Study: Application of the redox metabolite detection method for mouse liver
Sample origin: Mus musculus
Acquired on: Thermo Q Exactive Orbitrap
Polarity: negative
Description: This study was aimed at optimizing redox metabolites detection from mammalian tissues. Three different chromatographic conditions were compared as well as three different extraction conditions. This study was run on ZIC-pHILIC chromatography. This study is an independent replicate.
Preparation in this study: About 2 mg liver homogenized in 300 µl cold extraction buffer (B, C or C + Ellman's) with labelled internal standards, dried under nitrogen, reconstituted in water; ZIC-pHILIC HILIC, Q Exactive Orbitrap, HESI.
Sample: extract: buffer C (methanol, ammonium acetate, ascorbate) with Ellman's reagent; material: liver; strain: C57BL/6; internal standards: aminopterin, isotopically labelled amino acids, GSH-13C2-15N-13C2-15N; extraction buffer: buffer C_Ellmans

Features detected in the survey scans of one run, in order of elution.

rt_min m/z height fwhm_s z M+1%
11.83 492.933 3.0e4 4 - -
11.86 115.077 3.7e5 24 - -
11.86 216.910 2.1e5 11 - -
11.86 168.964 1.2e5 20 - -
11.86 154.015 9.1e4 26 - -
11.86 216.919 7.6e4 17 - -
11.86 224.907 6.6e4 17 - -
11.86 313.004 5.3e4 35 - -
11.86 194.928 5.2e4 11 - -
11.86 142.015 4.7e4 17 - -
11.86 192.910 4.5e4 13 - -
11.86 655.112 3.7e4 15 1 27
11.86 138.971 3.7e4 9 - -
11.86 390.983 3.7e4 8 - -
11.86 238.892 3.6e4 11 - -
11.86 731.101 3.2e4 9 - -
11.88 365.037 4.7e4 8 - -
11.90 275.018 1.4e5 16 - -
11.90 158.935 1.2e5 15 - -
11.90 152.918 6.6e4 13 - -
11.90 174.938 3.7e4 11 - -
11.90 174.947 3.6e4 15 - -
11.90 238.901 3.1e4 6 - -
11.94 186.005 9.0e4 17 - -
11.94 442.018 7.7e4 13 - -
11.94 339.918 4.7e4 15 - -
11.94 125.025 4.1e4 17 - -
11.94 361.900 3.1e4 6 - -
11.97 135.971 4.7e5 41 - -
11.97 317.936 1.0e5 12 - -
11.97 198.018 8.6e4 7 - -
11.97 346.056 7.5e4 20 - -
11.97 168.013 4.8e4 31 - -
11.97 355.883 3.1e4 4 - -
11.97 155.072 3.1e4 44 - -
11.97 297.000 3.0e4 6 - -
11.99 503.055 2.0e5 6 - -
11.99 397.964 9.0e4 6 - -
11.99 365.994 4.3e4 14 - -
11.99 665.109 3.9e4 9 - -
11.99 254.991 3.8e4 11 - -
11.99 527.044 3.8e4 11 - -
12.01 154.003 1.9e5 24 - -
12.01 93.035 1.7e5 319 - -
12.01 461.904 7.2e4 8 - -
12.01 213.186 5.8e4 133 - -
12.01 94.993 5.6e4 61 - -
12.01 171.066 5.4e4 61 - -
12.01 394.945 4.3e4 9 - -
12.01 113.061 4.2e4 7 - -
12.01 394.993 3.8e4 22 - -
12.01 312.173 3.0e4 7 - -
12.04 213.982 5.1e5 24 - -
12.04 198.014 1.3e5 13 - -
12.04 198.062 1.2e5 7 - -
12.04 197.961 1.1e5 11 - -
12.04 152.997 8.4e4 13 - -
12.04 122.968 7.8e4 50 - -
12.04 339.928 6.6e4 13 - -
12.04 124.007 4.1e4 9 - -
12.04 281.969 3.8e4 4 - -
12.04 260.965 3.4e4 7 - -
12.04 234.158 3.2e4 11 - -
12.04 366.987 3.1e4 11 - -
12.04 359.043 3.1e4 11 - -
12.06 306.985 4.8e5 5 - -
12.06 332.063 2.0e5 7 - -
12.06 364.991 1.8e5 7 - -
12.06 257.981 1.8e5 4 - -
12.06 396.971 9.2e4 10 - -
12.06 286.060 7.7e4 7 - -
12.06 259.984 7.0e4 4 - -
12.06 304.061 4.7e4 10 - -
12.08 108.992 1.7e5 24 - -
12.08 125.002 1.6e5 24 - -
12.08 197.912 1.5e5 26 - -
12.08 338.989 1.3e5 22 - -
12.08 153.989 1.3e5 13 - -
12.08 167.989 1.0e5 28 - -
12.08 156.001 1.0e5 26 - -
12.08 220.972 6.0e4 11 - -
12.08 365.926 3.9e4 11 - -
12.08 139.994 3.6e4 9 - -
12.12 98.490 2.2e5 20 - -
12.12 293.937 1.1e5 26 - -
12.12 125.007 6.1e4 17 - -
12.12 275.964 4.9e4 19 - -
12.12 275.935 4.9e4 9 - -
12.12 360.971 4.5e4 11 - -
12.12 241.145 4.3e4 11 - -
12.12 237.966 3.9e4 9 - -
12.12 277.144 3.5e4 7 - -
12.12 372.065 3.4e4 7 - -
12.12 496.902 3.2e4 17 - -
12.12 331.000 3.1e4 7 - -
12.15 197.974 4.9e5 9 - -
12.15 124.994 4.9e5 22 - -
12.15 418.963 4.2e5 15 1 21
12.15 154.985 2.0e5 22 - -
12.15 168.984 1.9e5 20 - -
12.15 317.946 1.3e5 19 - -
12.15 124.987 9.2e4 24 - -
12.15 538.922 4.2e4 11 - -
12.15 456.908 3.6e4 15 - -
12.15 661.923 3.5e4 13 - -
12.15 235.046 3.2e4 4 - -
12.15 298.047 3.2e4 7 - -
12.19 115.076 4.0e5 26 - -
12.19 460.901 3.9e5 33 - -
12.19 138.986 1.6e5 22 - -
12.19 459.906 1.5e5 26 - -
12.19 205.160 1.1e5 180 - -
12.19 223.028 9.2e4 166 - -
12.19 123.986 7.1e4 22 - -
12.19 639.941 6.7e4 13 - -
12.19 396.001 5.4e4 7 - -
12.19 365.926 5.3e4 21 - -
12.19 299.045 5.0e4 11 - -
12.19 82.996 4.8e4 9 - -
12.19 318.512 4.4e4 11 - -
12.19 633.924 3.3e4 4 - -
12.21 638.033 3.1e4 15 1 23
12.23 197.970 3.0e5 17 - -
12.23 135.986 2.6e5 22 - -
12.23 198.003 2.3e5 20 - -
12.23 136.994 1.8e5 26 - -
12.23 440.945 1.5e5 14 - -
12.23 125.995 1.2e5 26 - -
12.23 235.943 8.6e4 17 - -
12.23 434.927 7.2e4 16 - -
12.23 277.959 6.7e4 15 - -
12.23 221.964 6.1e4 7 - -
12.23 301.532 4.9e4 9 - -
12.23 228.205 3.9e4 9 - -
12.23 339.917 3.2e4 9 - -
12.23 265.164 3.0e4 7 - -
12.25 462.067 1.3e5 12 - -
12.25 260.993 5.4e4 7 - -
12.26 198.000 4.5e5 9 - -
12.26 257.982 4.0e5 5 1 11
12.26 121.030 3.9e5 70 - -
12.26 230.530 2.3e5 8 - -
12.26 153.990 1.9e5 24 - -
12.26 253.944 1.8e5 23 - -
12.26 198.017 1.5e5 9 - -
12.26 197.955 1.5e5 7 - -
12.26 200.994 1.2e5 17 - -
12.26 416.947 8.0e4 11 - -
12.26 462.927 7.9e4 20 - -
12.26 201.986 7.0e4 24 - -
12.26 626.055 5.1e4 9 - -
12.26 326.188 4.3e4 7 - -
12.26 276.987 4.0e4 7 - -
12.26 226.018 3.8e4 12 - -
12.26 462.896 3.7e4 7 - -
12.26 418.950 3.5e4 13 - -
12.26 350.976 3.4e4 7 - -
12.26 484.049 3.4e4 12 - -
12.26 464.992 3.0e4 7 - -
12.30 259.961 2.9e5 26 - -
12.30 198.061 1.4e5 9 - -
12.30 325.933 1.3e5 14 - -
12.30 604.071 1.1e5 14 - -
12.30 220.972 6.8e4 7 - -
12.30 154.015 5.5e4 48 - -
12.30 137.025 5.0e4 37 - -
12.30 93.019 5.0e4 11 - -
12.30 224.083 4.5e4 18 - -
12.30 361.910 4.0e4 8 - -
12.30 341.907 3.7e4 7 - -
12.30 239.140 3.7e4 7 - -
12.30 281.969 3.6e4 7 - -
12.30 143.035 3.2e4 48 - -
12.33 369.000 3.9e4 18 - -
12.33 284.268 3.9e4 5 - -
12.33 168.013 3.3e4 46 - -
12.33 118.942 3.1e4 24 - -
12.37 80.965 1.8e5 105 - -
12.37 359.909 5.9e4 27 - -
12.37 173.009 5.9e4 20 - -
12.37 113.061 3.6e4 77 - -
12.37 149.010 3.5e4 96 - -
12.37 159.066 3.0e4 11 - -
12.41 155.072 3.9e4 44 - -
12.41 307.989 3.4e4 4 - -
12.41 264.908 3.2e4 73 - -
12.41 116.072 3.2e4 20 - -
12.44 152.927 3.4e4 70 - -
12.48 158.944 6.2e4 101 - -
12.48 127.077 4.3e4 108 - -
12.48 83.014 3.3e4 94 - -
12.52 96.977 7.6e4 9 - -
12.52 264.952 4.8e4 50 - -
12.52 118.952 3.4e4 108 - -
12.54 258.891 3.6e4 25 - -
12.55 221.182 3.2e4 7 - -
12.55 103.040 3.2e4 116 - -
12.57 306.985 3.9e5 4 1 13
12.57 259.984 4.3e4 4 - -
12.57 260.993 3.8e4 5 - -
